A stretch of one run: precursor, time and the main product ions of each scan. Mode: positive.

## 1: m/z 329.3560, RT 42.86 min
• 98.996/59
• 123.055/3
• 175.044/48
• 176.974/6
• 195.073/5
• 231.049/5
• 247.000/3
• 251.035/66
• 252.016/4
• 252.970/100
• 254.056/4
• 268.247/20
• 273.021/63
• 274.029/4
• 284.265/4
• 287.264/5
• 298.137/4
• 311.254/26

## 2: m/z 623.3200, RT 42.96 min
• 147.118/4
• 148.121/2
• 189.165/1
• 190.169/1
• 223.053/1
• 239.050/1
• 245.000/3
• 295.113/2
• 296.116/1
• 321.031/1
• 322.035/1
• 377.095/3
• 378.098/3
• 433.159/16
• 434.162/25
• 435.164/10
• 566.257/1
• 623.324/100

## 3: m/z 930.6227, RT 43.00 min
• 278.886/9
• 419.098/14
• 575.885/7
• 603.585/26
• 621.318/26
• 647.796/8
• 682.518/8
• 692.713/9
• 752.286/12
• 778.828/6
• 818.943/6
• 845.624/7
• 883.633/9
• 886.527/7
• 898.572/5
• 912.559/8
• 913.623/100
• 914.824/7

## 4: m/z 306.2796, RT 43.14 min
• 113.096/10
• 123.112/20
• 138.129/21
• 156.017/13
• 161.044/9
• 215.101/16
• 220.107/17
• 231.070/14
• 236.163/20
• 246.184/23
• 250.231/100
• 270.243/11
• 271.246/22
• 278.022/21
• 287.210/9
• 288.316/95
• 289.357/28
• 306.277/90

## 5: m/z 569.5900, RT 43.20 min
• 284.304/56
• 285.301/100
• 286.287/54
• 287.025/3
• 440.415/2
• 513.384/10
• 551.553/5

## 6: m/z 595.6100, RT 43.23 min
• 94.931/10
• 99.088/10
• 108.045/56
• 119.930/10
• 165.034/12
• 212.077/9
• 239.223/11
• 282.246/11
• 297.129/18
• 311.325/11
• 353.191/100
• 354.195/11
• 452.865/10
• 453.062/13
• 502.107/16
• 506.027/10
• 539.239/50
• 583.568/10

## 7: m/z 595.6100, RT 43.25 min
• 275.192/2
• 284.328/38
• 285.273/44
• 286.268/26
• 294.368/4
• 295.358/3
• 310.313/56
• 311.332/100
• 312.339/72
• 353.221/11
• 354.232/3
• 488.084/2
• 502.173/4
• 539.309/21
• 540.360/5
• 577.478/17
• 578.573/4

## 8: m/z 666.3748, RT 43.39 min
• 215.145/3
• 223.054/5
• 271.208/8
• 279.117/10
• 335.181/11
• 433.159/7
• 453.128/8
• 509.190/41
• 565.254/13
• 621.317/100

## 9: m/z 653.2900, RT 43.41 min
• 99.027/8
• 147.118/3
• 165.033/3
• 273.037/2
• 311.089/2
• 329.100/19
• 353.005/6
• 353.191/6
• 354.194/10
• 385.163/3
• 409.067/26
• 485.099/6
• 541.163/60
• 596.302/9
• 597.226/100
• 653.290/36

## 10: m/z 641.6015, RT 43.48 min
• 322.029/17
• 342.344/30
• 380.653/17
• 388.296/18
• 435.200/21
• 449.487/17
• 452.193/21
• 506.599/23
• 525.533/20
• 557.336/22
• 565.739/16
• 584.602/26
• 585.353/56
• 586.404/15
• 597.435/26
• 623.609/83
• 624.553/100
• 625.623/18

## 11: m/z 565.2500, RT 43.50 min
• 215.167/5
• 241.186/4
• 271.225/11
• 279.136/5
• 281.264/4
• 282.269/4
• 284.303/2
• 309.384/5
• 335.155/18
• 453.182/7
• 509.230/100
• 547.706/2

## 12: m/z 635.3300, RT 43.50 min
• 159.082/3
• 163.113/17
• 213.166/3
• 215.145/9
• 219.176/64
• 223.054/4
• 241.198/13
• 243.177/3
• 271.208/24
• 279.117/16
• 335.180/20
• 353.190/3
• 361.100/12
• 417.163/6
• 467.143/25
• 523.206/93
• 579.269/100
• 635.332/46

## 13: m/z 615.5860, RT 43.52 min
• 183.151/17
• 232.098/14
• 287.179/11
• 334.238/100
• 335.243/61
• 550.520/13
• 587.764/12

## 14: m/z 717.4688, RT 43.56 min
• 191.182/9
• 408.262/13
• 410.209/3
• 532.294/7
• 588.404/5
• 644.363/28
• 661.516/4
• 672.390/3
• 699.001/4
• 700.430/100

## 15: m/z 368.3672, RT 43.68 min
• 95.086/42
• 97.102/28
• 109.102/25
• 116.971/19
• 129.880/21
• 181.028/36
• 186.025/39
• 200.037/23
• 275.736/20
• 320.867/22
• 322.917/25
• 327.082/100
• 354.121/29
• 359.718/19

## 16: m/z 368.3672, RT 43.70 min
• 147.115/8
• 151.197/6
• 152.171/7
• 186.072/10
• 230.149/8
• 235.295/5
• 270.197/6
• 293.188/5
• 297.323/36
• 308.354/11
• 311.346/13
• 312.264/5
• 322.303/10
• 323.392/11
• 327.212/12
• 340.375/6
• 350.364/100
• 351.356/52

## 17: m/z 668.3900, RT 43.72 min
• 272.212/3
• 279.117/3
• 280.121/4
• 311.296/4
• 335.180/3
• 336.183/4
• 337.186/3
• 353.191/5
• 354.194/6
• 433.157/3
• 455.134/3
• 510.193/17
• 511.196/26
• 566.258/4
• 567.259/12
• 612.301/8
• 622.320/13
• 623.323/100

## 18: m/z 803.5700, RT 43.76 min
• 203.147/8
• 219.164/100
• 220.215/82
• 221.162/22
• 505.518/4
• 545.448/4
• 561.386/4
• 562.421/4
• 617.261/5
• 618.539/4
• 705.669/3
• 729.310/9
• 730.048/6
• 730.688/11
• 747.536/5
• 784.586/4
• 785.938/19
• 786.675/52

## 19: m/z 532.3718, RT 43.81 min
• 191.145/7
• 213.127/8
• 319.112/10
• 375.176/100
• 431.238/32
• 487.302/3

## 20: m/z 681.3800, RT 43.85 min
• 199.083/7
• 283.251/4
• 311.377/8
• 317.240/4
• 323.271/4
• 355.142/6
• 397.169/4
• 515.608/6
• 621.322/6
• 622.422/100
• 625.436/12
• 635.765/17
• 636.461/65
• 638.796/7
• 652.495/6
• 663.569/16
• 664.198/5
• 673.197/5

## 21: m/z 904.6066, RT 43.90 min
• 353.334/5
• 385.108/6
• 428.836/5
• 473.571/8
• 595.487/5
• 603.624/11
• 604.630/4
• 621.434/10
• 624.476/5
• 649.457/4
• 681.741/7
• 711.710/4
• 716.204/4
• 814.055/5
• 846.563/6
• 869.429/4
• 886.703/8
• 887.836/100

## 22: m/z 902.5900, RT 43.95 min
• 291.193/7
• 363.160/8
• 436.366/8
• 465.842/17
• 602.669/8
• 603.624/100
• 604.648/13
• 621.542/11
• 623.058/8
• 645.636/7
• 774.470/7
• 825.304/8
• 841.521/8
• 844.502/7
• 846.635/12
• 867.027/8
• 885.920/35
• 888.021/9

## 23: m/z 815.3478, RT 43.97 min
• 108.133/3
• 116.969/24
• 117.056/5
• 134.978/2
• 140.876/2
• 172.895/2
• 184.076/5
• 185.153/2
• 195.038/100
• 285.760/3
• 311.297/16
• 360.037/2
• 379.348/2
• 429.234/2
• 454.423/3
• 604.758/2
• 654.536/2
• 773.733/3

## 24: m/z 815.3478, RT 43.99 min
• 195.002/100
• 219.174/3
• 311.355/13
• 312.286/2
• 573.682/3
• 758.455/3
• 797.069/4
• 797.897/5
• 798.673/4

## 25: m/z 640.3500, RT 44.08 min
• 101.020/6
• 131.039/6
• 133.088/10
• 293.023/6
• 306.755/6
• 311.299/10
• 331.136/6
• 332.139/8
• 388.201/11
• 433.160/16
• 434.156/13
• 479.828/7
• 527.191/10
• 528.194/15
• 549.335/7
• 576.975/7
• 583.255/13
• 584.257/100

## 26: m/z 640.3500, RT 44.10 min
• 339.176/3
• 387.258/3
• 433.153/12
• 434.227/13
• 492.457/3
• 527.235/3
• 528.296/3
• 574.240/4
• 577.535/7
• 580.812/4
• 583.351/24
• 584.317/100
• 594.598/6
• 595.485/3
• 605.455/7
• 608.650/3
• 622.373/15
• 623.369/54

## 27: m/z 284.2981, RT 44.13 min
• 88.121/35
• 130.165/20
• 136.164/5
• 144.018/4
• 151.179/11
• 167.188/6
• 179.061/7
• 186.133/25
• 201.120/6
• 205.247/7
• 212.204/7
• 247.237/10
• 249.298/42
• 266.303/34
• 267.307/100

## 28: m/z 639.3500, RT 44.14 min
• 147.118/16
• 149.127/6
• 321.029/6
• 331.133/36
• 337.026/24
• 338.029/27
• 339.033/19
• 377.097/9
• 393.090/25
• 394.094/30
• 395.096/30
• 433.158/19
• 470.130/9
• 471.130/12
• 526.189/31
• 527.191/73
• 582.255/21
• 583.254/100

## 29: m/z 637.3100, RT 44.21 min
• 393.091/5
• 525.186/19
• 581.249/100
• 637.312/38

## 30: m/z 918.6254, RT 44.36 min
• 311.316/5
• 502.361/6
• 581.490/5
• 621.454/100
• 637.412/15
• 638.802/3
• 647.614/3
• 661.815/5
• 801.444/3
• 804.604/3
• 833.563/12
• 842.764/3
• 859.044/5
• 860.355/4
• 886.676/8
• 892.857/6
• 900.453/12
• 901.439/7

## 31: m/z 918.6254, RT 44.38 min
• 419.391/6
• 537.890/4
• 581.401/3
• 583.519/3
• 621.432/100
• 622.412/9
• 634.508/5
• 635.507/7
• 637.427/21
• 647.874/4
• 656.331/3
• 711.233/3
• 771.880/3
• 795.796/4
• 833.454/4
• 862.721/4
• 900.545/8
• 901.815/10

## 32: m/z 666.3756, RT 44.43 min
• 215.146/3
• 223.054/3
• 271.208/6
• 279.117/8
• 335.180/10
• 433.159/5
• 453.127/7
• 509.190/39
• 565.254/15
• 621.316/100

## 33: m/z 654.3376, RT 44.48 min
• 99.028/3
• 133.087/9
• 212.998/2
• 311.298/100
• 329.100/3
• 362.107/3
• 409.070/4
• 410.069/5
• 417.162/3
• 418.166/8
• 419.169/6
• 541.162/7
• 542.168/22
• 581.250/4
• 597.230/7
• 598.230/55
• 614.368/2
• 637.318/2

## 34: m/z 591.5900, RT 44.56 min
• 265.319/5
• 282.349/64
• 309.325/3
• 310.335/100
• 573.674/8
• 574.644/7
• 591.598/11

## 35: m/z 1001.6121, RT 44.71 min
• 407.325/8
• 524.917/11
• 542.528/8
• 577.080/9
• 643.277/64
• 779.915/18
• 782.602/11
• 854.928/10
• 889.387/8
• 896.775/11
• 909.654/13
• 921.123/10
• 935.717/14
• 945.594/8
• 957.695/8
• 969.732/9
• 984.421/11
• 1001.600/100

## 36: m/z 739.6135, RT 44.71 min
• 139.133/8
• 162.122/9
• 208.192/11
• 213.127/20
• 214.131/25
• 219.175/10
• 256.874/9
• 269.232/9
• 296.832/10
• 338.103/10
• 505.802/9
• 532.283/58
• 533.287/100
• 548.277/19
• 549.281/42
• 552.914/10
• 635.740/10
• 683.356/28

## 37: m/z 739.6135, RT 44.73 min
• 521.660/11
• 522.350/17
• 532.415/33
• 533.429/63
• 534.285/7
• 548.269/22
• 549.298/30
• 550.381/18
• 639.320/6
• 652.510/7
• 679.546/8
• 680.690/7
• 682.560/26
• 683.425/100
• 684.687/9
• 696.587/8
• 721.647/16
• 722.532/13

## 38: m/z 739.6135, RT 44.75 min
• 399.357/7
• 522.322/20
• 532.344/25
• 533.368/64
• 534.375/6
• 536.933/4
• 548.486/23
• 549.456/23
• 550.390/12
• 637.290/5
• 652.574/8
• 679.472/5
• 681.602/6
• 682.372/9
• 683.356/100
• 684.462/14
• 721.443/23
• 722.455/10

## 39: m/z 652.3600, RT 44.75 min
• 165.033/7
• 165.093/2
• 184.076/3
• 297.130/4
• 299.144/3
• 311.298/5
• 353.191/49
• 354.194/21
• 361.100/15
• 417.163/35
• 446.189/3
• 509.185/2
• 539.236/2
• 565.243/2
• 595.299/20
• 596.305/23
• 621.316/8
• 652.368/100

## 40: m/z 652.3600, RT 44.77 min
• 353.273/12
• 354.267/3
• 361.184/3
• 417.192/17
• 446.190/100
• 446.796/4
• 595.357/21
• 596.356/19
• 597.283/10
• 621.375/7
• 623.467/4

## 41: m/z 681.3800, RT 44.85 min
• 195.074/11
• 226.188/6
• 323.362/52
• 386.099/8
• 397.296/26
• 441.954/6
• 475.505/6
• 581.616/7
• 607.117/10
• 608.381/6
• 621.792/26
• 622.521/100
• 623.297/6
• 625.600/35
• 645.692/9
• 651.719/9
• 663.747/32
• 673.187/7

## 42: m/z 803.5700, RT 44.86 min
• 163.114/7
• 196.006/4
• 219.176/100
• 220.180/16
• 221.183/5
• 267.793/5
• 270.928/4
• 287.324/5
• 313.142/5
• 410.306/4
• 532.906/4
• 606.254/5
• 677.301/8
• 679.388/5
• 737.420/4

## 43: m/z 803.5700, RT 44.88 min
• 203.158/7
• 204.098/4
• 219.094/100
• 220.091/82
• 221.088/26
• 357.908/4
• 413.379/5
• 505.300/4
• 546.466/4
• 560.411/5
• 561.496/7
• 562.385/8
• 600.443/4
• 618.375/5
• 729.607/11
• 730.525/19
• 785.317/11
• 786.448/64

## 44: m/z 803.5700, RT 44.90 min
• 203.200/10
• 204.252/6
• 219.156/100
• 220.210/76
• 221.225/16
• 413.358/6
• 544.292/6
• 560.698/4
• 561.492/8
• 562.250/21
• 600.588/5
• 671.798/4
• 674.268/5
• 677.470/8
• 729.626/11
• 730.587/12
• 785.496/22
• 786.641/39

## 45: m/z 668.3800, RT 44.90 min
• 272.211/2
• 335.180/3
• 336.184/4
• 337.187/2
• 510.194/9
• 511.196/17
• 566.256/6
• 567.259/16
• 622.320/12
• 623.323/100

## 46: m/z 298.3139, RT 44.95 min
• 100.084/1
• 113.110/2
• 123.050/1
• 149.181/1
• 179.218/1
• 225.207/1
• 228.281/2
• 242.241/2
• 243.222/1
• 245.272/2
• 261.330/1
• 262.309/2
• 263.224/5
• 263.924/1
• 278.041/1
• 280.307/17
• 281.298/18
• 298.317/100

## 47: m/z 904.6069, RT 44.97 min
• 473.944/20
• 488.524/14
• 537.558/15
• 575.710/18
• 604.030/21
• 604.721/49
• 621.616/26
• 622.489/16
• 667.901/13
• 725.552/18
• 761.327/15
• 819.522/12
• 831.093/38
• 836.494/21
• 848.618/13
• 884.466/13
• 887.001/49
• 887.872/100

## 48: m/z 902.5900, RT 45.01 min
• 575.539/10
• 576.219/9
• 601.567/15
• 602.873/28
• 603.719/100
• 605.881/13
• 621.423/16
• 622.936/10
• 712.349/8
• 811.081/9
• 842.921/13
• 843.597/14
• 866.436/9
• 873.562/10
• 884.586/32
• 885.487/22
• 886.162/12
• 891.544/9

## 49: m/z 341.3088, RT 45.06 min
• 81.093/22
• 83.098/15
• 95.074/28
• 97.080/29
• 103.068/2
• 109.083/25
• 111.062/17
• 123.095/21
• 125.132/7
• 137.059/15
• 151.147/9
• 165.104/4
• 167.121/2
• 179.206/3
• 193.149/4
• 249.302/16
• 267.236/52
• 285.269/100

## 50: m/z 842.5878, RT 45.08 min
• 291.251/53
• 415.235/42
• 425.457/30
• 559.634/38
• 575.614/37
• 576.265/54
• 577.309/39
• 585.629/54
• 588.614/55
• 592.581/31
• 637.363/36
• 655.854/36
• 722.606/41
• 785.252/84
• 787.496/74
• 813.755/38
• 824.062/100
• 825.159/51

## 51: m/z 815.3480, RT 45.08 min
• 116.969/28
• 117.056/2
• 184.075/5
• 195.038/100
• 256.071/2
• 598.796/2

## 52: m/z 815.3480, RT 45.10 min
• 194.955/100
• 457.322/8
• 525.962/2
• 558.716/3
• 559.490/2
• 573.579/3
• 574.361/2
• 630.345/2
• 755.550/23
• 757.582/3
• 783.638/3
• 797.624/6

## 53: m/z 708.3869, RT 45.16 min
• 423.357/3
• 519.772/3
• 607.596/8
• 621.364/100
• 622.154/2
• 648.569/2
• 650.709/2
• 652.484/2
• 663.550/95
• 667.406/21
• 690.737/7
• 691.637/8

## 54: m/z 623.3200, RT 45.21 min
• 272.241/10
• 335.199/8
• 336.225/11
• 337.230/9
• 352.228/7
• 361.053/7
• 377.153/10
• 378.144/9
• 417.257/48
• 433.236/59
• 434.218/100
• 435.221/21
• 454.278/8
• 509.354/8
• 510.266/33
• 511.261/37
• 566.389/42
• 567.364/97

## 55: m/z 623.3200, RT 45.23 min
• 272.240/8
• 335.252/7
• 336.253/12
• 337.219/10
• 352.230/8
• 361.159/7
• 377.147/13
• 378.123/13
• 417.190/57
• 433.222/64
• 434.230/100
• 435.240/29
• 454.306/9
• 509.331/7
• 510.291/35
• 511.288/42
• 566.374/52
• 567.339/97

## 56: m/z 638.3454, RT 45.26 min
• 337.027/4
• 393.092/7
• 394.093/7
• 509.173/2
• 525.183/8
• 526.189/26
• 581.247/13
• 582.251/100

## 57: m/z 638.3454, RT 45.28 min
• 526.322/4
• 581.396/15
• 582.307/100
• 583.216/3
• 620.727/4
• 621.384/52

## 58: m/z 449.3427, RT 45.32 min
• 180.998/21
• 182.056/14
• 183.072/13
• 193.235/6
• 220.178/6
• 239.182/9
• 250.270/6
• 268.318/5
• 291.089/10
• 337.418/6
• 367.352/9
• 375.355/7
• 377.378/8
• 393.141/18
• 413.495/7
• 417.806/8
• 431.347/100
• 432.385/21

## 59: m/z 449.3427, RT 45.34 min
• 168.169/7
• 180.977/20
• 182.149/8
• 183.094/15
• 184.177/6
• 221.238/7
• 238.188/6
• 337.388/6
• 350.101/10
• 377.360/9
• 379.417/6
• 389.360/15
• 393.281/22
• 413.484/10
• 421.484/6
• 431.454/100
• 432.492/20
• 440.403/9

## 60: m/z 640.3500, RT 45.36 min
• 221.220/2
• 387.360/5
• 388.356/5
• 433.226/9
• 434.189/15
• 477.375/2
• 527.446/3
• 547.530/2
• 568.819/3
• 577.584/5
• 580.578/3
• 582.560/9
• 583.428/29
• 584.333/100
• 587.699/2
• 595.646/3
• 622.360/19
• 623.393/70

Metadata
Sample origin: Mus musculus
Mass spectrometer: LTQ Orbitrap Velos
Preparation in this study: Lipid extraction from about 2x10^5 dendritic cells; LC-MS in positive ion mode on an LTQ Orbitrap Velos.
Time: 0 h
Method: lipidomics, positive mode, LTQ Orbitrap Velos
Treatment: untreated
Material: dendritic cells
Dataset: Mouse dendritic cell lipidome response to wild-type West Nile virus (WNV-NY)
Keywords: omics, proteomics, West Nile virus
Accession: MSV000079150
